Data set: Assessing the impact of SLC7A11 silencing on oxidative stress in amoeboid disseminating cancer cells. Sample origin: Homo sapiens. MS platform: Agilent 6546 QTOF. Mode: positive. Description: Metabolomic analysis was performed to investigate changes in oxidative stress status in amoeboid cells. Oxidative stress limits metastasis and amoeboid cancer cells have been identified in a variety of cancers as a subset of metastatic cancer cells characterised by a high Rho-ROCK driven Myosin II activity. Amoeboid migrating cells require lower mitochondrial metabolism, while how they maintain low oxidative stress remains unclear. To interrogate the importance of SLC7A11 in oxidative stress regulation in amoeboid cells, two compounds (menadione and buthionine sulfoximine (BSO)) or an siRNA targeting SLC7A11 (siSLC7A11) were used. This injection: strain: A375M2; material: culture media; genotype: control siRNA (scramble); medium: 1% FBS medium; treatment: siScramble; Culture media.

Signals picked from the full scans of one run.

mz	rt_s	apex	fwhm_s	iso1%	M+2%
138.090	480	6.4e5	5	8	-
155.080	480	4.8e5	5	10	-
183.148	480	4.6e5	5	11	-
112.111	480	4.2e5	5	9	-
126.054	480	3.3e5	5	8	-
209.127	480	3.1e5	5	14	30
113.070	480	6.4e4	5	-	-
468.128	481	8.4e4	5	19	9
140.106	481	7.9e4	5	11	-
143.080	481	7.9e4	5	-	-
458.121	482	3.3e5	4	18	6
450.154	482	1.2e5	7	22	6
269.054	482	6.8e4	4	-	-
893.251	482	6.2e4	3	-	-
383.189	482	6.2e4	4	22	-
354.163	482	5.6e4	4	21	-
437.142	483	1.5e6	21	-	-
439.140	483	8.2e4	21	-	-
419.113	483	7.5e4	5	-	-
295.126	483	6.7e4	4	18	-
128.069	483	5.6e4	21	10	-
598.191	487	6.7e4	7	26	10
436.140	488	7.7e6	21	-	-
201.067	488	8.4e5	21	9	5
438.138	488	4.5e5	21	-	-
158.026	488	3.0e5	21	-	-
872.273	488	2.7e5	20	-	-
435.138	488	1.8e5	21	-	-
330.109	488	8.8e4	21	16	6
267.077	488	8.4e4	21	-	-
437.185	488	6.1e4	20	-	-
195.111	488	5.4e4	5	14	-
1306.402	496	8.5e4	19	64	32
871.271	498	7.8e5	20	-	-
873.271	498	1.2e5	19	31	10
307.098	499	1.9e6	21	11	5
358.104	499	9.1e5	17	16	6
290.071	499	4.1e5	17	11	5
373.107	499	1.6e5	21	20	-
212.036	499	1.4e5	23	12	7
419.111	499	7.5e4	7	-	-
113.004	499	6.8e4	23	-	-
893.251	500	5.1e4	6	38	21
418.129	501	1.3e7	9	20	6
340.093	501	6.2e5	8	15	5
417.127	501	3.4e5	9	-	-
458.120	501	2.8e5	18	18	6
181.059	501	2.0e5	9	10	1
312.098	501	1.6e5	10	21	7
107.059	501	8.7e4	9	9	-
419.238	501	7.2e4	7	39	-
153.064	502	1.0e5	9	10	-
474.086	502	5.3e4	14	19	10
440.110	503	1.4e5	6	22	7
565.180	503	1.0e5	8	30	9
295.091	507	9.4e5	6	14	2
120.043	507	6.1e4	6	9	-
464.125	508	1.7e5	6	23	5
442.143	508	1.3e5	6	26	5
176.055	508	8.9e4	6	-	-
209.126	508	7.6e4	7	16	-
277.077	509	9.8e4	10	17	3
211.142	510	1.5e5	15	13	-
232.152	511	1.2e5	6	15	-
196.906	512	9.0e4	16	-	-
118.919	512	5.8e4	16	-	-
158.959	512	5.2e4	15	-	-
214.916	513	1.1e5	17	-	-
120.080	514	6.3e4	18	-	-
212.072	514	5.3e4	4	13	-
869.255	515	3.8e5	7	36	17
891.236	515	1.3e5	6	39	19
435.132	515	1.2e5	6	35	-
209.090	515	9.1e4	6	14	-
255.095	515	8.5e4	6	14	-
615.166	515	8.1e4	5	26	16
341.092	515	7.7e4	5	27	-
454.104	515	7.4e4	6	40	-
134.059	515	6.0e4	5	-	-
295.126	516	3.8e5	5	17	-
152.069	516	1.8e5	5	11	-
393.970	520	7.3e4	6	11	-
242.031	521	4.1e5	9	11	2
226.054	521	1.3e5	8	20	17
180.062	522	3.4e6	8	9	1
371.989	522	2.4e5	10	11	3
196.026	522	1.8e5	9	10	-
124.990	522	1.6e5	8	5	-
177.053	522	8.5e4	7	22	-
112.038	522	6.3e4	9	-	-
305.154	523	8.0e4	7	20	-
408.167	524	7.3e5	6	20	6
126.054	525	1.9e6	10	7	1
113.022	525	1.1e6	11	6	1
205.095	526	8.0e5	6	12	1
158.080	526	2.2e5	6	-	-
400.114	526	1.1e5	7	22	5
409.182	526	1.0e5	5	22	5
227.077	526	6.2e4	7	15	-
188.069	527	5.0e6	7	13	1
146.059	527	1.7e6	7	10	1
118.064	527	1.2e6	7	9	-
144.079	527	1.2e6	7	11	5
132.080	527	7.3e5	7	9	-
143.072	527	7.0e5	7	-	-
159.090	527	6.6e5	7	11	1
117.056	527	4.5e5	7	-	-
170.058	527	4.4e5	6	13	1
115.053	527	4.2e5	7	12	-
142.064	527	3.8e5	7	-	-
130.064	527	3.1e5	7	11	1
117.068	527	1.0e5	7	-	-
160.074	527	7.5e4	11	16	-
116.048	527	5.6e4	7	-	-
406.169	530	2.7e5	6	23	-
197.127	535	1.3e7	7	13	1
243.132	535	5.1e5	7	14	2
287.095	535	4.3e5	5	14	2
169.132	535	1.1e5	7	12	-
457.041	535	1.1e5	7	16	5
155.116	535	1.1e5	7	10	-
143.080	535	9.9e4	7	-	-
523.203	535	8.9e4	5	30	7
281.078	535	6.8e4	7	13	-
124.074	535	5.7e4	7	11	-
551.201	535	5.5e4	5	26	-
144.100	535	5.0e4	7	10	-
265.113	536	2.3e5	8	14	3
215.137	536	7.8e4	7	15	-
214.916	542	1.2e5	18	2	-
196.906	542	1.0e5	11	-	-
349.180	542	9.3e4	6	18	4
118.919	542	7.2e4	9	-	-
158.959	542	5.1e4	11	-	-
212.087	543	1.6e5	5	10	-
249.155	543	6.9e4	5	15	-
127.038	543	6.1e4	6	9	-
379.954	547	6.6e4	6	11	-
126.054	548	2.2e6	9	7	1
325.068	548	5.4e5	6	15	3
166.046	548	4.9e5	8	8	-
188.028	548	3.6e5	6	8	1
138.021	548	2.4e5	7	6	-
221.111	548	1.7e5	6	27	17
309.091	548	1.7e5	6	28	19
357.973	548	1.2e5	7	10	4
237.089	548	9.2e4	7	12	-
182.011	548	8.6e4	8	8	-
353.066	548	5.5e4	6	18	-
220.933	548	5.0e4	8	-	-
144.064	549	8.1e4	15	-	-
488.130	552	6.5e4	8	24	7
261.121	553	2.6e6	7	16	2
307.126	553	1.3e6	7	16	3
135.067	553	8.5e5	6	9	1
329.108	553	3.2e5	6	19	2
107.048	553	1.5e5	7	-	-
134.059	553	8.6e4	7	-	-
119.048	553	8.4e4	7	11	6
521.035	553	6.3e4	7	18	5
165.053	554	2.5e5	7	17	2
123.043	554	2.0e5	6	9	-
147.043	554	5.7e4	7	12	-
416.113	555	1.3e5	9	20	-
311.155	555	6.3e4	4	16	-
325.068	558	1.7e5	5	-	-
393.206	558	1.1e5	5	21	-
309.091	558	6.7e4	5	-	-
621.210	563	2.6e5	8	24	8
643.191	563	8.2e4	10	-	-
118.919	563	5.7e4	8	-	-
377.142	564	2.4e5	5	22	4
246.168	564	2.1e5	6	16	-
399.124	564	1.3e5	5	21	4
329.108	566	1.7e6	6	19	3
307.126	566	4.7e5	7	19	3
107.048	566	1.1e5	7	-	-
165.053	566	1.1e5	7	-	-
134.059	566	6.4e4	7	-	-
775.094	566	6.0e4	6	25	14
432.143	566	5.8e4	6	25	-
261.121	567	2.1e6	7	17	2
135.067	567	6.3e5	6	10	1
123.043	567	9.0e4	6	10	-
197.127	570	5.9e6	6	12	1
265.113	570	2.9e5	6	14	3
243.132	570	1.3e5	7	14	-
437.232	571	6.0e4	5	19	-
181.095	573	1.2e6	6	11	1
229.098	573	6.0e5	6	11	5
275.103	573	1.4e5	6	16	5
133.030	573	8.1e4	6	7	5
1681.540	575	6.9e4	14	84	44
1121.364	576	1.2e6	13	46	22
201.067	576	4.2e5	15	10	6
212.035	576	7.3e4	16	14	7
1120.362	576	6.4e4	13	-	-
561.186	577	1.3e7	17	29	9
483.150	577	7.4e5	16	22	7
307.097	577	7.2e5	16	11	5
